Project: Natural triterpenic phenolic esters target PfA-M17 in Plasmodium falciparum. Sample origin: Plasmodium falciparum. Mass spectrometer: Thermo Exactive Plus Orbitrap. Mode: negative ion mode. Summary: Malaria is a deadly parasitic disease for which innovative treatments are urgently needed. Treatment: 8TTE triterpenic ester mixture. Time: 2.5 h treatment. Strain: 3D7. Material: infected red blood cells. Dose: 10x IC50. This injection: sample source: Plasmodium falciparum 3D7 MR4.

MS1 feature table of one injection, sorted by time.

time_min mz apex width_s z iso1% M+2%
20.37 377.257 4.7e5 13 - - -
20.37 420.275 4.4e5 6 - - -
20.38 375.241 1.5e6 6 1 19 33
20.38 694.536 1.3e6 4 1 35 -
20.38 279.243 9.0e5 4 - - -
20.38 680.520 8.9e5 4 1 42 -
20.38 638.510 7.5e5 4 1 39 -
20.38 710.531 7.5e5 4 1 39 -
20.38 623.462 6.5e5 4 - - -
20.39 465.296 1.5e6 6 1 29 -
20.39 320.222 1.4e6 14 1 22 -
20.39 308.222 1.3e6 7 1 19 -
20.39 267.207 1.0e6 8 - - -
20.39 355.267 8.4e5 5 - - -
20.39 446.273 8.2e5 5 - - -
20.39 297.152 7.9e5 7 - - -
20.39 451.353 7.8e5 8 1 27 -
20.39 442.327 4.2e5 13 - - -
20.39 525.426 4.1e5 4 - - -
20.40 302.233 3.0e6 5 1 19 -
20.40 437.337 1.8e6 6 1 26 -
20.40 364.260 5.9e5 5 - - -
20.41 349.249 2.0e6 6 1 24 -
20.42 265.180 4.5e5 6 - - -
20.43 400.270 6.7e5 9 - - -
20.43 405.311 6.3e5 36 - - -
20.43 540.365 4.9e5 13 - - -
20.43 457.400 4.9e5 12 - - -
20.44 438.358 3.0e6 7 1 28 -
20.44 298.238 1.2e6 7 1 17 -
20.46 343.296 3.6e6 10 1 20 -
20.46 368.243 3.0e6 6 1 23 -
20.46 269.212 8.2e5 6 - - -
20.47 523.374 4.2e6 5 - - -
20.47 397.306 3.5e6 6 1 23 -
20.47 419.291 1.9e6 7 1 21 -
20.47 321.218 5.9e5 6 - - -
20.47 404.220 5.1e5 5 - - -
20.48 407.291 2.6e6 6 1 24 -
20.48 393.348 1.2e6 5 1 25 -
20.48 373.262 1.2e6 5 1 23 33
20.48 254.248 9.2e5 5 - - -
20.48 436.269 4.9e5 8 - - -
20.48 443.267 4.6e5 6 - - -
20.49 425.337 3.7e6 5 1 28 -
20.49 467.311 1.1e6 8 1 26 -
20.49 537.390 7.0e5 8 1 28 -
20.49 427.236 6.4e5 4 - - -
20.49 428.264 5.5e5 10 - - -
20.50 365.280 3.7e6 6 1 23 -
20.50 414.297 2.2e6 6 1 18 -
20.50 455.421 1.8e6 10 1 25 -
20.50 401.257 1.4e6 6 1 15 27
20.50 481.400 1.4e6 10 1 31 -
20.50 371.327 9.7e5 5 1 23 -
20.50 367.296 9.7e5 20 1 24 -
20.50 320.199 7.6e5 5 - - -
20.50 457.327 5.1e5 77 - - -
20.51 355.296 1.7e6 7 1 22 -
20.51 403.272 7.4e5 12 - - -
20.51 447.322 4.2e5 7 - - -
20.52 479.312 7.6e5 28 - - -
20.53 305.175 6.0e5 5 - - -
20.53 447.307 5.9e5 7 - - -
20.53 265.228 4.3e5 6 - - -
20.54 387.286 1.6e6 7 1 22 64
20.54 329.248 8.8e5 10 1 21 -
20.54 535.374 6.3e5 6 1 28 -
20.54 327.265 5.3e5 6 - - -
20.54 363.241 4.2e5 6 - - -
20.55 300.217 1.5e6 6 1 19 -
20.56 477.332 7.6e5 14 1 28 -
20.57 416.264 1.4e6 7 1 25 -
20.58 346.259 3.6e6 6 1 21 -
20.58 366.264 8.1e5 13 1 23 -
20.58 407.267 5.1e5 8 - - -
20.58 473.277 4.8e5 8 - - -
20.58 333.239 4.8e5 5 - - -
20.59 447.335 9.3e5 7 1 26 24
20.59 676.161 9.3e5 10 1 43 -
20.59 454.328 8.0e5 7 1 26 -
20.60 411.358 3.4e6 6 1 28 -
20.60 354.312 1.5e6 5 1 23 -
20.60 415.353 6.6e5 6 - - -
20.60 491.348 5.6e5 8 - - -
20.60 461.322 4.9e5 5 - - -
20.61 414.332 3.1e6 6 1 25 -
20.61 453.332 2.3e6 17 1 27 -
20.61 390.288 1.4e6 5 - - -
20.61 309.173 1.2e6 5 - - -
20.61 392.244 8.3e5 6 1 25 -
20.61 271.227 7.5e5 6 - - -
20.61 740.470 5.9e5 15 - - -
20.61 511.374 5.8e5 17 1 27 -
20.61 392.286 4.4e5 5 - - -
20.61 316.248 4.2e5 5 - - -
20.61 370.259 2.3e6 6 1 21 -
20.61 256.191 1.1e6 5 - - -
20.61 307.238 1.1e6 6 1 19 -
20.61 440.312 6.5e5 5 - - -
